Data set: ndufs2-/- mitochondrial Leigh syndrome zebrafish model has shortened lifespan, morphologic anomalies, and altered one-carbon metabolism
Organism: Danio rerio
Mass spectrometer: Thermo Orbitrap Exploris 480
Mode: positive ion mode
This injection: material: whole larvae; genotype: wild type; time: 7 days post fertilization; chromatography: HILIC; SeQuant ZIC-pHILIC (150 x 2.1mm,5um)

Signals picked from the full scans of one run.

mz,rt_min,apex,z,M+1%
768.591,1.02,2.7e6,1,56
798.542,1.02,2.6e6,1,43
772.586,1.02,2.3e6,-,-
862.633,1.02,2.2e6,1,41
718.539,1.02,2.2e6,1,52
820.623,1.02,1.9e6,1,54
794.597,1.02,1.9e6,-,-
794.607,1.02,1.8e6,1,55
734.570,1.04,4.7e7,1,42
788.617,1.04,2.7e7,1,49
836.618,1.04,2.5e6,1,59
746.607,1.04,2.3e6,1,55
84.510,1.07,3.4e6,-,-
703.576,1.18,4.6e7,1,39
788.617,1.18,2.8e7,-,-
732.555,1.18,1.6e7,-,-
720.555,1.18,5.6e6,-,-
741.591,1.18,5.2e6,1,47
836.545,1.18,4.9e6,1,51
708.497,1.18,4.1e6,1,46
520.334,1.18,3.1e6,1,22
564.360,1.18,2.1e6,1,27
476.307,1.21,4.4e6,1,27
184.074,1.21,3.7e6,-,-
428.374,1.21,2.8e6,-,-
705.591,1.21,2.4e6,1,43
432.281,1.23,5.9e6,1,21
497.344,1.26,2.2e7,-,-
388.255,1.26,7.8e6,1,16
112.112,1.26,2.9e6,-,-
344.229,1.28,8.5e6,1,14
327.202,1.28,2.8e6,1,18
203.139,1.31,3.2e6,1,16
568.341,1.33,1.5e7,1,31
552.403,1.33,8.2e6,1,27
300.202,1.33,7.2e6,1,13
283.176,1.33,5.7e6,1,10
721.586,1.33,4.5e6,1,43
590.382,1.33,2.4e6,1,42
550.388,1.33,2.0e6,1,29
1047.737,1.33,1.8e6,1,51
1019.705,1.35,4.9e6,1,47
526.379,1.35,4.5e6,1,12
400.343,1.35,3.5e6,1,26
494.361,1.35,2.3e6,1,33
483.328,1.38,2.0e7,-,-
192.160,1.38,1.7e7,-,-
239.149,1.40,1.1e7,1,10
189.124,1.40,5.6e6,1,10
464.314,1.40,4.5e6,1,22
114.092,1.40,3.7e6,-,-
256.176,1.40,3.6e6,-,-
538.388,1.40,2.9e6,1,31
233.150,1.40,2.3e6,-,-
524.372,1.42,1.4e8,1,28
510.356,1.42,1.6e7,1,26
466.330,1.42,1.4e7,1,22
991.674,1.42,5.6e6,1,45
523.359,1.42,4.2e6,-,-
130.159,1.42,3.1e6,-,-
518.322,1.42,2.7e6,1,26
1005.690,1.42,2.6e6,1,48
534.297,1.42,1.7e6,-,-
438.299,1.45,1.9e7,-,-
542.325,1.45,1.8e6,-,-
417.337,1.47,1.8e7,-,-
195.123,1.47,1.1e7,1,9
978.662,1.47,2.4e6,-,-
192.160,1.50,9.8e7,1,11
181.026,1.50,2.8e6,-,-
174.149,1.52,6.1e6,-,-
208.155,1.52,4.8e6,-,-
496.350,1.52,3.7e6,1,22
192.160,1.54,1.1e8,1,1
525.375,1.54,3.2e7,-,-
522.356,1.54,1.4e7,-,-
963.643,1.54,6.1e6,1,56
656.399,1.54,5.2e6,1,30
520.340,1.54,4.8e6,1,28
1014.633,1.54,4.5e6,1,66
977.658,1.54,4.1e6,-,-
480.346,1.54,2.9e6,1,27
1082.650,1.54,2.9e6,1,58
508.340,1.54,2.5e6,1,30
471.388,1.54,2.2e6,-,-
585.361,1.54,2.1e6,1,27
1028.649,1.54,1.9e6,1,72
919.616,1.54,1.9e6,1,58
504.307,1.54,1.8e6,1,31
496.340,1.57,4.1e8,1,27
482.325,1.57,1.6e8,1,24
417.337,1.57,2.5e7,1,31
344.255,1.57,1.5e7,1,18
526.294,1.57,1.1e7,1,27
399.327,1.57,8.2e6,-,-
464.314,1.57,6.5e6,1,24
494.325,1.57,3.5e6,1,27
949.627,1.57,2.0e6,1,52
478.330,1.57,1.7e6,-,-
279.171,1.59,6.3e6,-,-
151.097,1.59,2.9e6,-,-
282.280,1.59,1.8e6,1,27
452.314,1.59,1.8e6,1,29
245.186,1.61,3.3e7,-,-
438.299,1.61,3.3e7,1,21
468.309,1.61,1.0e7,1,28
263.143,1.61,7.7e6,-,-
480.309,1.61,6.6e6,1,24
316.224,1.61,6.6e6,1,15
935.611,1.61,5.5e6,1,50
302.208,1.61,3.7e6,-,-
436.283,1.61,3.1e6,1,19
265.155,1.61,2.9e6,-,-
431.287,1.61,2.3e6,-,-
346.234,1.61,2.1e6,-,-
588.367,1.61,2.0e6,1,33
596.357,1.61,1.9e6,1,32
472.277,1.61,1.8e6,-,-
454.294,1.64,9.8e7,1,19
208.155,1.64,3.2e7,1,10
550.342,1.64,3.1e7,1,30
231.171,1.64,1.8e7,1,10
470.385,1.64,8.0e6,-,-
313.274,1.64,7.2e6,1,17
484.332,1.64,4.1e6,-,-
332.219,1.64,4.0e6,1,18
206.139,1.64,3.4e6,-,-
440.314,1.64,3.0e6,1,25
986.602,1.64,2.4e6,1,66
89.071,1.64,2.4e6,-,-
400.330,1.64,2.2e6,-,-
907.580,1.64,2.0e6,1,43
478.294,1.64,2.0e6,1,31
468.346,1.64,1.9e6,-,-
341.306,1.66,1.3e7,1,23
570.284,1.66,5.8e6,1,29
498.284,1.66,3.1e6,1,23
247.167,1.66,3.0e6,1,16
1007.633,1.66,2.7e6,1,63
979.601,1.66,1.9e6,-,-
526.315,1.69,4.2e7,1,25
836.545,1.69,5.3e6,1,49
554.346,1.69,2.2e6,1,28
508.304,1.69,2.0e6,1,27
734.571,1.85,3.5e6,-,-
504.307,2.19,2.0e6,-,-
483.329,2.23,9.0e6,-,-
212.096,2.23,4.9e6,-,-
734.571,2.28,2.5e6,-,-
118.123,2.38,2.0e6,-,-
170.129,2.47,3.9e6,-,-
483.329,2.50,8.7e6,-,-
246.171,2.50,3.8e6,-,-
118.086,2.50,2.6e6,-,-
483.329,2.69,7.7e6,-,-
212.096,2.71,8.2e6,-,-
170.129,2.71,4.0e6,-,-
210.134,2.71,2.4e6,-,-
171.150,2.74,2.3e6,1,11
112.112,2.85,2.4e6,1,10
122.081,2.85,1.8e6,1,5
483.329,2.90,5.5e6,-,-
170.129,2.97,4.6e6,-,-
212.096,3.00,9.2e6,1,8
118.087,3.02,2.6e6,-,-
171.113,3.02,1.7e6,-,-
760.587,3.05,9.8e6,-,-
170.129,3.05,4.8e6,-,-
134.081,3.12,1.9e6,-,-
212.096,3.21,8.6e6,-,-
170.129,3.21,4.6e6,-,-
198.161,3.24,2.5e6,-,-
112.112,3.31,2.6e6,-,-
170.129,3.33,5.3e6,-,-
483.329,3.33,3.6e6,-,-
118.087,3.33,2.5e6,-,-
118.087,3.52,2.5e6,-,-
212.096,3.59,8.6e6,-,-
760.587,3.62,5.9e6,-,-
170.129,3.62,5.8e6,-,-
170.129,3.74,6.1e6,-,-
134.118,4.12,1.9e6,-,-
170.129,4.19,5.2e6,-,-
268.105,4.19,4.4e6,1,11
134.118,4.21,2.0e6,-,-
134.118,4.40,2.5e6,-,-
118.087,4.43,1.8e6,-,-
527.319,4.48,1.7e6,-,-
134.118,4.50,2.8e6,1,7
170.129,4.52,8.1e6,-,-
296.099,4.62,1.7e7,-,-
166.073,4.67,3.6e6,1,8
232.155,4.69,4.8e6,1,11
236.078,4.72,6.5e7,1,11
278.089,4.72,2.6e7,-,-
137.046,4.72,1.9e6,-,-
318.082,4.74,1.7e7,1,12
334.056,4.74,1.1e7,1,12
194.068,4.76,3.8e6,1,9
208.083,4.76,2.6e6,1,9
